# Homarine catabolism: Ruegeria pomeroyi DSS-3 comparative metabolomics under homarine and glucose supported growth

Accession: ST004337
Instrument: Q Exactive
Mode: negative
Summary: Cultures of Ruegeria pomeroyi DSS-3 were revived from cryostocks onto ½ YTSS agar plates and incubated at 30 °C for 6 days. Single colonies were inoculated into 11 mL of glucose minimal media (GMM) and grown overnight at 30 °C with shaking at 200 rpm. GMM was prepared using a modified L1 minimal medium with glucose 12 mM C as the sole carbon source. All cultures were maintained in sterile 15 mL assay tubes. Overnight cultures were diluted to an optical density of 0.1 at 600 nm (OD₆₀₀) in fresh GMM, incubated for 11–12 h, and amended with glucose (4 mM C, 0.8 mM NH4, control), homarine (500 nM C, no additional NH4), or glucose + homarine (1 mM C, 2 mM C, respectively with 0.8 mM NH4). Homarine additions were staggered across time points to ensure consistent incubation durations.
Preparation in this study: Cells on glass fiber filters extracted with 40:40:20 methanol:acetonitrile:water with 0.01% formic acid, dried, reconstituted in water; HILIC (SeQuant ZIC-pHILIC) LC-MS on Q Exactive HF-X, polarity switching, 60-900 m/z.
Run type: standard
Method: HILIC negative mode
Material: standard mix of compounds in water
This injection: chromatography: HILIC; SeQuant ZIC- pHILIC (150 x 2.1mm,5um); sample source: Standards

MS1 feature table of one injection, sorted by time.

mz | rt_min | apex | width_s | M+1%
160.0507 | 2.77 | 7.1e4 | 9 | -
89.0133 | 2.77 | 6.9e4 | 19 | -
146.0350 | 2.77 | 6.8e4 | 18 | -
173.0460 | 2.77 | 6.5e4 | 17 | -
202.0728 | 2.77 | 6.4e4 | 15 | -
210.0782 | 2.77 | 6.3e4 | 9 | -
213.0889 | 2.77 | 6.1e4 | 14 | -
190.0728 | 2.77 | 5.8e4 | 13 | -
196.0623 | 2.77 | 5.7e4 | 6 | -
156.0558 | 2.77 | 4.8e4 | 9 | -
100.0028 | 2.77 | 4.0e4 | 8 | -
151.0615 | 2.77 | 3.2e4 | 8 | -
61.0359 | 2.78 | 1.1e5 | 11 | -
319.1035 | 2.78 | 8.0e4 | 30 | -
174.0776 | 2.78 | 6.6e4 | 15 | -
165.0772 | 2.78 | 5.9e4 | 5 | -
133.0397 | 2.78 | 5.9e4 | 20 | -
123.0189 | 2.78 | 5.3e4 | 31 | -
169.0511 | 2.78 | 3.9e4 | 11 | -
126.9039 | 2.78 | 3.4e4 | 5 | -
61.1154 | 2.80 | 1.0e5 | 38 | -
248.0798 | 2.80 | 4.3e4 | 10 | -
379.0269 | 2.81 | 1.8e5 | 36 | -
483.1732 | 2.81 | 1.5e5 | 27 | -
263.0649 | 2.81 | 1.1e5 | 27 | -
279.0567 | 2.81 | 1.1e5 | 31 | -
140.0455 | 2.81 | 4.8e4 | 17 | -
164.0457 | 2.81 | 4.8e4 | 25 | -
115.0057 | 2.81 | 4.6e4 | 31 | -
325.0655 | 2.81 | 4.5e4 | 29 | -
126.0379 | 2.83 | 2.8e5 | 37 | -
214.0806 | 2.83 | 1.3e5 | 23 | -
397.0373 | 2.83 | 5.8e4 | 21 | -
61.0258 | 2.83 | 5.1e4 | 11 | -
71.0126 | 2.83 | 4.5e4 | 13 | -
61.0164 | 2.85 | 2.5e5 | 5 | -
277.0597 | 2.85 | 2.4e5 | 36 | -
61.0269 | 2.85 | 4.7e4 | 30 | -
184.0621 | 2.85 | 4.6e4 | 9 | -
135.9700 | 2.85 | 3.9e4 | 13 | -
143.0704 | 2.85 | 3.8e4 | 9 | -
162.0777 | 2.86 | 1.0e5 | 16 | -
285.0729 | 2.86 | 6.4e4 | 30 | -
171.1018 | 2.86 | 4.1e4 | 14 | -
164.0821 | 2.88 | 5.9e4 | 22 | -
133.0590 | 2.88 | 5.3e4 | 22 | -
119.0239 | 2.88 | 4.2e4 | 9 | -
115.0290 | 2.88 | 4.1e4 | 8 | -
204.0887 | 2.88 | 3.5e4 | 14 | -
287.0886 | 2.89 | 1.6e5 | 28 | -
76.0109 | 2.89 | 4.9e4 | 41 | -
283.6374 | 2.91 | 4.2e4 | 100 | -
118.0036 | 2.91 | 3.8e4 | 29 | -
110.0429 | 2.93 | 6.0e4 | 5 | -
84.0272 | 2.93 | 5.4e4 | 22 | -
112.0141 | 2.93 | 4.8e4 | 72 | -
85.0395 | 2.93 | 4.4e4 | 7 | -
305.0822 | 2.94 | 6.1e4 | 34 | -
359.0192 | 2.94 | 4.7e4 | 35 | -
136.9904 | 2.94 | 4.2e4 | 10 | -
61.0165 | 2.96 | 2.3e5 | 5 | -
97.0647 | 2.96 | 4.8e4 | 14 | -
156.9432 | 2.96 | 3.6e4 | 9 | -
226.9261 | 2.97 | 4.6e4 | 21 | -
123.9290 | 2.99 | 4.0e4 | 56 | -
242.0862 | 3.00 | 1.3e5 | 36 | -
278.0629 | 3.00 | 3.7e4 | 7 | -
397.0373 | 3.02 | 6.0e4 | 6 | -
265.1574 | 3.04 | 3.4e4 | 10 | -
162.8925 | 3.05 | 4.6e4 | 30 | -
126.0315 | 3.05 | 4.1e4 | 7 | -
142.0499 | 3.07 | 6.3e4 | 12 | -
120.0556 | 3.08 | 4.0e5 | 12 | -
121.0508 | 3.08 | 3.1e5 | 12 | -
118.0399 | 3.08 | 2.4e5 | 10 | -
131.0353 | 3.08 | 2.2e5 | 14 | -
122.0349 | 3.08 | 2.0e5 | 6 | -
159.0667 | 3.08 | 2.0e5 | 12 | -
111.0552 | 3.08 | 1.6e5 | 12 | -
135.0666 | 3.08 | 1.5e5 | 10 | -
144.0557 | 3.08 | 1.4e5 | 10 | -
172.0621 | 3.08 | 1.1e5 | 33 | -
162.0665 | 3.08 | 1.1e5 | 16 | -
161.0823 | 3.08 | 1.0e5 | 8 | -
202.0728 | 3.08 | 6.0e4 | 12 | -
123.0189 | 3.08 | 5.9e4 | 14 | -
121.0032 | 3.08 | 5.1e4 | 18 | -
133.0590 | 3.08 | 5.0e4 | 17 | -
238.1276 | 3.08 | 4.9e4 | 69 | -
85.9984 | 3.08 | 4.8e4 | 7 | -
164.0821 | 3.08 | 4.4e4 | 9 | -
150.0299 | 3.08 | 4.0e4 | 10 | -
177.0774 | 3.10 | 1.2e5 | 11 | -
160.0620 | 3.10 | 6.8e4 | 24 | -
146.0350 | 3.10 | 6.0e4 | 10 | -
98.0347 | 3.10 | 5.4e4 | 13 | -
174.0776 | 3.10 | 5.1e4 | 8 | -
115.0389 | 3.11 | 4.3e5 | 28 | -
135.0553 | 3.11 | 4.8e4 | 8 | -
61.0368 | 3.11 | 4.2e4 | 7 | -
72.9919 | 3.13 | 4.9e4 | 8 | -
92.0323 | 3.13 | 4.5e4 | 19 | -
61.0259 | 3.13 | 4.4e4 | 21 | -
100.9449 | 3.15 | 2.0e5 | 50 | -
305.1243 | 3.15 | 1.3e5 | 36 | -
168.0493 | 3.15 | 7.0e4 | 13 | -
119.0603 | 3.16 | 9.4e4 | 9 | -
183.0669 | 3.16 | 6.5e4 | 38 | -
133.0397 | 3.16 | 6.2e4 | 7 | -
190.0728 | 3.16 | 6.2e4 | 8 | -
216.0885 | 3.16 | 5.6e4 | 8 | -
108.0385 | 3.16 | 5.4e4 | 19 | -
89.0133 | 3.16 | 5.1e4 | 8 | -
122.0713 | 3.16 | 4.7e4 | 10 | -
71.0126 | 3.16 | 3.9e4 | 7 | -
61.0171 | 3.18 | 2.0e5 | 19 | -
119.0239 | 3.18 | 4.8e4 | 11 | -
137.9395 | 3.18 | 4.6e4 | 47 | -
135.9700 | 3.18 | 3.8e4 | 8 | -
110.0429 | 3.19 | 5.0e4 | 19 | -
204.0885 | 3.19 | 3.8e4 | 7 | -
214.0811 | 3.21 | 1.2e5 | 12 | -
128.0091 | 3.21 | 3.4e4 | 10 | -
292.1918 | 3.22 | 8.5e4 | 18 | -
134.9721 | 3.22 | 4.1e4 | 12 | -
97.0647 | 3.22 | 4.1e4 | 6 | -
108.0555 | 3.27 | 3.4e5 | 10 | -
190.0728 | 3.27 | 7.2e4 | 15 | -
164.0456 | 3.27 | 3.8e4 | 6 | -
61.0053 | 3.27 | 3.7e4 | 9 | -
85.0395 | 3.28 | 4.4e4 | 31 | -
215.0093 | 3.28 | 3.8e4 | 10 | -
85.9983 | 3.28 | 3.5e4 | 6 | -
226.9210 | 3.28 | 3.5e4 | 5 | -
110.9746 | 3.30 | 2.8e5 | 10 | -
61.0165 | 3.30 | 2.6e5 | 6 | -
80.0106 | 3.30 | 5.0e4 | 54 | -
311.9016 | 3.30 | 3.8e4 | 14 | -
137.0234 | 3.30 | 3.8e4 | 8 | -
211.9118 | 3.31 | 3.6e4 | 6 | -
162.0777 | 3.33 | 1.3e5 | 6 | -
135.0301 | 3.33 | 6.3e4 | 11 | -
135.0553 | 3.33 | 5.7e4 | 20 | -
183.0669 | 3.33 | 5.4e4 | 12 | -
148.0620 | 3.33 | 5.2e4 | 5 | -
108.0555 | 3.34 | 4.0e5 | 16 | -
136.0506 | 3.34 | 3.7e5 | 19 | -
68.0130 | 3.34 | 3.2e5 | 5 | -
133.0509 | 3.34 | 3.0e5 | 5 | -
105.0446 | 3.34 | 2.9e5 | 25 | -
110.0348 | 3.34 | 2.8e5 | 5 | -
130.0400 | 3.34 | 2.6e5 | 18 | -
150.0663 | 3.34 | 2.3e5 | 4 | -
148.0506 | 3.34 | 2.3e5 | 5 | -
66.0085 | 3.34 | 2.1e5 | 5 | -
147.0666 | 3.34 | 1.9e5 | 5 | -
122.0348 | 3.34 | 1.8e5 | 5 | -
157.0510 | 3.34 | 1.7e5 | 5 | -
99.0188 | 3.34 | 1.4e5 | 8 | -
175.0618 | 3.34 | 1.3e5 | 11 | -
97.0395 | 3.34 | 1.3e5 | 8 | -
96.0555 | 3.34 | 1.1e5 | 5 | -
67.0289 | 3.34 | 1.1e5 | 22 | -
134.0713 | 3.34 | 1.0e5 | 8 | -
149.0458 | 3.34 | 9.8e4 | 10 | -
121.0396 | 3.34 | 9.8e4 | 5 | -
111.0188 | 3.34 | 9.3e4 | 4 | -
116.0243 | 3.34 | 8.9e4 | 48 | -
152.0456 | 3.34 | 7.3e4 | 12 | -
123.0665 | 3.34 | 7.0e4 | 44 | -
174.0777 | 3.34 | 5.8e4 | 13 | -
133.0397 | 3.34 | 5.4e4 | 25 | -
152.0343 | 3.34 | 5.4e4 | 13 | -
123.0188 | 3.34 | 5.1e4 | 15 | -
94.0286 | 3.34 | 5.0e4 | 10 | -
139.0503 | 3.34 | 4.5e4 | 5 | -
114.0185 | 3.36 | 1.0e5 | 39 | -
155.9460 | 3.36 | 7.3e4 | 59 | -
97.0282 | 3.36 | 3.9e4 | 15 | -
228.0885 | 3.36 | 3.1e4 | 8 | -
171.1018 | 3.39 | 3.9e4 | 11 | -
123.9324 | 3.39 | 3.1e4 | 8 | -
110.9568 | 3.41 | 9.9e4 | 10 | -
258.9211 | 3.41 | 5.1e4 | 45 | -
96.9836 | 3.42 | 1.6e5 | 93 | -
72.9919 | 3.44 | 5.3e4 | 27 | -
61.0367 | 3.44 | 4.9e4 | 12 | -
165.0773 | 3.45 | 5.7e4 | 8 | -
61.0257 | 3.45 | 5.0e4 | 28 | -
163.0616 | 3.47 | 2.9e5 | 5 | -
124.0505 | 3.47 | 2.7e5 | 6 | -
122.0348 | 3.47 | 2.1e5 | 12 | -
84.0191 | 3.47 | 2.0e5 | 7 | -
134.0713 | 3.47 | 1.6e5 | 7 | -
202.0728 | 3.47 | 1.2e5 | 5 | -
137.0234 | 3.47 | 1.2e5 | 6 | -
200.0937 | 3.47 | 1.0e5 | 5 | -
225.0891 | 3.47 | 8.7e4 | 13 | -
127.0502 | 3.47 | 7.3e4 | 20 | -
191.0932 | 3.47 | 6.9e4 | 9 | -
98.0348 | 3.47 | 6.7e4 | 31 | -
146.0350 | 3.47 | 6.5e4 | 15 | -
164.0457 | 3.47 | 6.4e4 | 10 | -
87.0075 | 3.47 | 6.1e4 | 31 | -
161.0459 | 3.47 | 6.0e4 | 17 | -
151.0615 | 3.47 | 5.8e4 | 21 | -
101.0344 | 3.47 | 4.2e4 | 5 | -
138.0298 | 3.47 | 3.8e4 | 13 | -
149.0824 | 3.47 | 3.3e4 | 7 | -
215.0093 | 3.52 | 3.3e4 | 8 | -
294.1797 | 3.53 | 3.1e4 | 8 | -
61.0165 | 3.55 | 2.0e5 | 6 | -
84.0442 | 3.55 | 3.1e4 | 9 | -
110.0428 | 3.56 | 5.1e4 | 15 | -
152.0456 | 3.56 | 4.7e4 | 7 | -
123.8897 | 3.56 | 3.4e4 | 10 | -
131.0353 | 3.58 | 2.9e5 | 12 | -
177.0774 | 3.58 | 1.5e5 | 12 | -
93.0082 | 3.58 | 1.5e5 | 5 | -
149.0459 | 3.58 | 1.3e5 | 8 | -
144.0557 | 3.58 | 1.3e5 | 18 | -
137.0345 | 3.58 | 9.3e4 | 14 | -
76.9868 | 3.58 | 7.7e4 | 12 | -
94.0286 | 3.58 | 6.4e4 | 17 | -
114.9351 | 3.58 | 6.0e4 | 13 | -
107.0370 | 3.58 | 5.8e4 | 85 | -
164.0820 | 3.58 | 4.5e4 | 8 | -
205.0719 | 3.58 | 4.0e4 | 6 | -
474.2856 | 3.58 | 3.1e4 | 11 | -
156.9433 | 3.61 | 5.6e4 | 37 | -
135.0302 | 3.61 | 4.9e4 | 16 | -
115.0057 | 3.61 | 4.8e4 | 29 | -
339.1998 | 3.61 | 4.0e4 | 9 | -
157.0112 | 3.61 | 3.9e4 | 9 | -
61.0366 | 3.62 | 6.9e4 | 10 | -
123.9009 | 3.62 | 4.9e4 | 18 | -
87.0188 | 3.62 | 3.8e4 | 24 | -
174.9612 | 3.62 | 3.7e4 | 10 | -
61.0166 | 3.64 | 1.4e5 | 17 | -
152.0343 | 3.64 | 4.1e4 | 11 | -
66.0085 | 3.65 | 2.3e5 | 7 | -
107.0239 | 3.65 | 1.9e5 | 5 | -
69.0082 | 3.65 | 1.1e5 | 9 | -
167.0569 | 3.65 | 1.1e5 | 35 | -
119.0603 | 3.65 | 6.6e4 | 6 | -
140.0455 | 3.65 | 5.6e4 | 13 | -
119.0239 | 3.65 | 5.4e4 | 26 | -
164.0344 | 3.65 | 5.2e4 | 18 | -
192.9108 | 3.65 | 5.1e4 | 29 | -
138.0298 | 3.65 | 4.7e4 | 17 | -
123.9361 | 3.65 | 3.7e4 | 25 | -
131.0353 | 3.67 | 1.7e5 | 4 | -
172.0620 | 3.67 | 1.0e5 | 4 | -
61.0359 | 3.67 | 9.7e4 | 51 | -
113.0345 | 3.67 | 6.7e4 | 58 | -
123.0188 | 3.67 | 4.1e4 | 6 | -
121.0033 | 3.67 | 4.1e4 | 8 | -
135.9700 | 3.67 | 3.8e4 | 7 | -
118.0035 | 3.67 | 3.7e4 | 8 | -
123.0664 | 3.69 | 7.9e4 | 8 | -
272.0766 | 3.69 | 6.6e4 | 27 | -
336.8986 | 3.69 | 4.8e4 | 51 | -
115.0025 | 3.69 | 3.9e4 | 14 | -
160.0620 | 3.70 | 1.0e5 | 17 | -
286.9121 | 3.70 | 5.0e4 | 9 | -
233.9238 | 3.70 | 4.6e4 | 39 | -
194.9393 | 3.72 | 1.5e5 | 67 | -
208.9341 | 3.72 | 7.8e4 | 25 | -
206.1625 | 3.72 | 4.4e4 | 8 | -
196.9026 | 3.73 | 4.0e4 | 16 | -
135.0495 | 3.75 | 3.5e5 | 31 | -
123.8914 | 3.75 | 4.6e4 | 11 | -
325.1843 | 3.76 | 6.6e4 | 102 | -
116.0342 | 3.76 | 5.7e4 | 17 | -
248.0799 | 3.78 | 5.9e4 | 5 | -
213.0736 | 3.79 | 1.4e5 | 8 | -
135.0433 | 3.79 | 1.2e5 | 23 | -
286.0714 | 3.79 | 5.9e4 | 28 | -
334.0772 | 3.79 | 4.1e4 | 11 | -
80.0106 | 3.79 | 3.8e4 | 18 | -
130.0400 | 3.81 | 3.2e5 | 5 | -
171.0667 | 3.81 | 2.5e5 | 5 | -
131.0353 | 3.81 | 2.3e5 | 6 | -
90.0086 | 3.81 | 1.4e5 | 8 | -
319.1399 | 3.81 | 3.7e4 | 13 | -
296.1000 | 3.82 | 1.2e5 | 25 | -
292.8916 | 3.84 | 1.0e5 | 58 | -
137.0346 | 3.85 | 4.9e4 | 17 | -
411.0895 | 3.85 | 3.5e4 | 7 | -
128.0091 | 3.87 | 5.1e4 | 24 | -
174.9539 | 3.90 | 2.0e5 | 31 | -
214.0811 | 3.90 | 1.4e5 | 9 | -
165.0187 | 3.90 | 7.6e4 | 32 | -
115.0057 | 3.90 | 4.6e4 | 11 | -
232.9243 | 3.92 | 2.6e5 | 53 | -
286.9120 | 3.92 | 4.4e4 | 8 | -
173.9567 | 3.93 | 2.2e5 | 54 | -
264.1090 | 3.95 | 1.3e5 | 11 | -
336.8986 | 3.95 | 4.4e4 | 4 | -
311.9017 | 3.95 | 4.3e4 | 9 | -
313.9311 | 3.96 | 7.8e4 | 32 | -
123.8917 | 3.96 | 4.7e4 | 6 | -
142.0499 | 3.98 | 6.2e4 | 32 | -
188.0922 | 3.98 | 5.5e4 | 6 | -
130.0400 | 3.99 | 3.3e5 | 5 | -
133.0509 | 3.99 | 2.5e5 | 6 | -
61.0174 | 3.99 | 2.3e5 | 5 | -
131.0353 | 3.99 | 2.0e5 | 6 | -
171.0668 | 3.99 | 2.0e5 | 7 | -
118.0399 | 3.99 | 2.0e5 | 8 | -
186.0777 | 3.99 | 1.6e5 | 7 | -
172.0620 | 3.99 | 1.4e5 | 6 | -
146.0714 | 3.99 | 1.1e5 | 6 | -
198.0781 | 3.99 | 8.4e4 | 7 | -
116.0243 | 3.99 | 7.6e4 | 9 | -
238.1276 | 3.99 | 6.7e4 | 39 | -
80.0105 | 4.01 | 4.5e4 | 5 | -
114.9337 | 4.01 | 4.4e4 | 12 | -
108.0191 | 4.02 | 8.0e4 | 14 | -
119.0603 | 4.02 | 5.7e4 | 5 | -
61.0166 | 4.04 | 3.2e5 | 15 | -
131.0703 | 4.04 | 1.6e5 | 30 | -
61.0264 | 4.04 | 6.4e4 | 12 | -
152.0344 | 4.04 | 3.7e4 | 9 | -
445.6415 | 4.05 | 8.9e4 | 15 | -
258.9212 | 4.05 | 5.9e4 | 31 | -
214.0801 | 4.07 | 1.4e5 | 96 | -
312.8707 | 4.07 | 1.0e5 | 6 | -
230.1394 | 4.08 | 6.0e4 | 10 | -
380.7143 | 4.10 | 1.8e5 | 7 | -
61.9981 | 4.10 | 1.1e5 | 78 | -
157.0114 | 4.10 | 4.9e4 | 21 | -
378.8477 | 4.11 | 2.1e5 | 15 | -
87.0075 | 4.11 | 6.5e4 | 13 | -
93.0082 | 4.11 | 5.7e4 | 5 | -
316.7390 | 4.13 | 3.1e5 | 15 | -
226.8299 | 4.13 | 1.7e5 | 12 | -
123.9404 | 4.13 | 5.3e4 | 8 | -
318.7373 | 4.14 | 1.4e5 | 15 | -
270.8124 | 4.16 | 9.5e4 | 5 | -
63.9994 | 4.16 | 7.8e4 | 36 | -
281.2486 | 4.16 | 7.6e4 | 38 | -
112.0141 | 4.16 | 4.9e4 | 9 | -
443.6438 | 4.17 | 1.4e5 | 15 | -
227.2013 | 4.17 | 1.3e5 | 22 | -
141.0004 | 4.17 | 8.9e4 | 19 | -
61.0165 | 4.19 | 2.4e5 | 9 | -
248.0800 | 4.19 | 4.8e4 | 5 | -
316.1513 | 4.21 | 7.3e4 | 13 | -
313.9312 | 4.24 | 1.2e5 | 22 | -
69.0082 | 4.25 | 1.6e5 | 11 | -
96.0079 | 4.25 | 8.9e4 | 7 | -
325.1847 | 4.25 | 6.7e4 | 10 | -
61.0046 | 4.27 | 7.6e4 | 6 | -
235.9533 | 4.29 | 1.9e5 | 16 | -
116.0243 | 4.29 | 7.8e4 | 4 | -
61.0167 | 4.30 | 2.3e5 | 6 | -
100.9697 | 4.30 | 1.2e5 | 6 | -
100.9844 | 4.30 | 9.2e4 | 33 | -
101.0761 | 4.30 | 8.4e4 | 9 | -
121.0396 | 4.30 | 7.6e4 | 11 | -
173.9567 | 4.35 | 2.8e5 | 34 | -
121.0284 | 4.35 | 1.6e5 | 40 | -
310.9022 | 4.36 | 1.9e5 | 40 | -
171.1382 | 4.36 | 1.3e5 | 16 | -
61.0359 | 4.36 | 1.1e5 | 10 | -
289.0930 | 4.38 | 1.5e5 | 28 | -
123.9386 | 4.38 | 9.1e4 | 24 | -
123.8942 | 4.38 | 7.5e4 | 9 | -
61.0168 | 4.39 | 1.4e5 | 8 | -
208.9342 | 4.39 | 9.4e4 | 11 | -
214.0808 | 4.43 | 1.4e5 | 22 | -
292.1919 | 4.44 | 9.7e4 | 14 | -
170.9960 | 4.44 | 9.4e4 | 11 | -
101.0758 | 4.46 | 1.0e5 | 6 | -
165.0187 | 4.46 | 9.5e4 | 24 | -
149.0459 | 4.48 | 1.6e5 | 8 | -
97.0396 | 4.48 | 1.3e5 | 15 | -
130.0400 | 4.49 | 4.2e5 | 5 | -
121.0509 | 4.49 | 4.1e5 | 9 | -
134.0350 | 4.49 | 3.8e5 | 8 | -
65.9973 | 4.49 | 3.7e5 | 8 | -
171.0669 | 4.49 | 3.7e5 | 5 | -
118.0399 | 4.49 | 3.5e5 | 6 | -
110.0348 | 4.49 | 3.5e5 | 9 | -
157.0511 | 4.49 | 3.4e5 | 5 | -
159.0666 | 4.49 | 3.4e5 | 4 | -
123.0553 | 4.49 | 3.3e5 | 6 | -
131.0353 | 4.49 | 3.3e5 | 6 | -
138.0663 | 4.49 | 3.2e5 | 6 | -
148.0507 | 4.49 | 3.2e5 | 10 | -
147.0667 | 4.49 | 3.1e5 | 10 | -
124.0505 | 4.49 | 2.9e5 | 4 | -
205.1593 | 4.49 | 2.8e5 | 190 | -
150.0664 | 4.49 | 2.7e5 | 8 | -
66.0085 | 4.49 | 2.6e5 | 10 | -
122.0349 | 4.49 | 2.5e5 | 4 | -
186.0778 | 4.49 | 2.3e5 | 9 | -
96.0556 | 4.49 | 2.2e5 | 8 | -
108.0555 | 4.49 | 2.0e5 | 8 | -
